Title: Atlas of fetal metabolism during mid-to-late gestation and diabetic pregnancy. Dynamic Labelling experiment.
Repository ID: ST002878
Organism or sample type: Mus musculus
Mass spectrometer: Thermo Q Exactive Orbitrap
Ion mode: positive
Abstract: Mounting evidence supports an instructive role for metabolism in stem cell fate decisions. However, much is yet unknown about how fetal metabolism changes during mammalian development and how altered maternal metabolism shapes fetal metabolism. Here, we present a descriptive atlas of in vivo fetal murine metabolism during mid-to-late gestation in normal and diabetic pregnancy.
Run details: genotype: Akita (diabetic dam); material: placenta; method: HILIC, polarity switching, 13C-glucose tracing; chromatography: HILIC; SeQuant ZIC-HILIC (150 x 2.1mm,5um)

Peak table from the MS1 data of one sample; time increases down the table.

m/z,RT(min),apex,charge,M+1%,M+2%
151.0862,19.88,2.9e3,-,-,-
612.8161,19.94,6.6e3,-,-,-
140.0702,19.94,4.9e3,-,-,-
299.2569,19.94,3.8e3,-,-,-
121.9661,19.94,3.6e3,-,-,-
354.2087,19.94,3.5e3,-,-,-
200.1277,19.94,3.2e3,-,-,-
388.2525,19.94,3.0e3,-,-,-
241.2156,19.94,2.9e3,-,-,-
149.1321,19.94,2.9e3,-,-,-
663.9646,19.99,3.6e3,-,-,-
687.9234,19.99,3.5e3,-,-,-
137.0246,20.10,4.3e3,-,-,-
209.1534,20.10,4.0e3,-,-,-
83.0859,20.10,4.0e3,-,-,-
240.9297,20.10,3.7e3,-,-,-
169.1332,20.10,3.3e3,-,-,-
255.2308,20.15,3.5e3,-,-,-
140.0815,20.15,3.4e3,-,-,-
85.0764,20.15,3.2e3,-,-,-
496.8680,20.21,6.3e3,-,-,-
223.1684,20.21,3.1e3,-,-,-
252.0480,20.26,1.2e4,-,-,-
252.0243,20.26,4.1e3,-,-,-
298.9219,20.26,3.6e3,-,-,-
137.0594,20.26,3.4e3,-,-,-
356.8904,20.32,4.8e3,-,-,-
234.0886,20.32,3.9e3,-,-,-
241.0061,20.32,3.3e3,-,-,-
227.2000,20.37,4.0e3,-,-,-
198.0159,20.37,3.7e3,-,-,-
774.7735,20.37,3.6e3,-,-,-
517.8623,20.37,3.6e3,-,-,-
692.7885,20.43,3.4e3,-,-,-
180.0023,20.48,1.5e4,-,-,-
400.8819,20.48,9.5e3,-,-,-
124.0967,20.48,3.9e3,-,-,-
112.1162,20.48,3.9e3,-,-,-
594.8055,20.48,3.9e3,-,-,-
136.1117,20.48,3.6e3,-,-,-
217.9902,20.48,3.2e3,-,-,-
418.8915,20.48,3.1e3,-,-,-
378.8991,20.53,2.4e4,-,-,-
494.8474,20.53,1.3e4,-,-,-
156.9865,20.53,1.3e4,-,-,-
393.9047,20.53,3.7e3,-,-,-
388.2523,20.53,3.5e3,-,-,-
162.0757,20.53,3.5e3,-,-,-
357.9252,20.53,3.3e3,-,-,-
271.2256,20.53,3.2e3,-,-,-
144.0363,20.53,2.7e3,-,-,-
452.8789,20.59,2.4e4,-,-,-
258.9661,20.59,4.2e3,-,-,-
709.7959,20.59,3.1e3,-,-,-
212.1143,20.64,4.7e3,-,-,-
204.1224,20.69,1.5e4,-,-,-
334.9596,20.69,6.6e3,-,-,-
138.0911,20.69,4.1e3,-,-,-
184.0726,20.69,3.6e3,-,-,-
314.1781,20.69,3.5e3,-,-,-
136.1047,20.69,3.4e3,-,-,-
353.9198,20.75,8.0e3,-,-,-
538.8375,20.75,6.1e3,-,-,-
213.1841,20.75,4.2e3,-,-,-
634.8288,20.75,3.3e3,-,-,-
296.0503,20.75,3.0e3,-,-,-
153.0655,20.80,4.5e3,-,-,-
274.9308,20.80,3.8e3,-,-,-
132.0765,20.86,1.0e4,-,-,-
209.1534,20.86,4.6e3,-,-,-
179.1061,20.86,4.1e3,-,-,-
255.2308,20.86,3.6e3,-,-,-
334.9095,20.91,1.2e4,-,-,-
244.9445,20.91,4.2e3,-,-,-
187.1072,20.91,4.1e3,-,-,-
81.0451,20.91,3.4e3,-,-,-
295.9301,20.91,3.2e3,-,-,-
532.8314,20.91,2.7e3,-,-,-
251.0537,20.97,1.1e4,-,-,-
431.8893,20.97,8.2e3,-,-,-
676.7970,20.97,4.4e3,-,-,-
691.7902,20.97,4.3e3,-,-,-
555.8130,20.97,3.5e3,-,-,-
373.9440,20.97,3.4e3,-,-,-
213.1476,20.97,2.8e3,-,-,-
299.9559,20.97,2.7e3,-,-,-
351.9362,21.02,4.4e4,-,-,-
300.9216,21.02,9.2e3,-,-,-
347.9647,21.02,4.2e3,-,-,-
227.2001,21.02,4.1e3,-,-,-
352.9200,21.07,5.2e4,-,-,-
155.9899,21.07,3.6e4,-,-,-
179.9899,21.07,3.0e4,-,-,-
156.9740,21.07,8.0e3,-,-,-
254.0627,21.07,6.1e3,-,-,-
394.8887,21.07,5.6e3,-,-,-
140.0815,21.07,4.8e3,-,-,-
175.0896,21.07,4.8e3,-,-,-
264.1584,21.07,4.2e3,-,-,-
241.2155,21.07,4.1e3,-,-,-
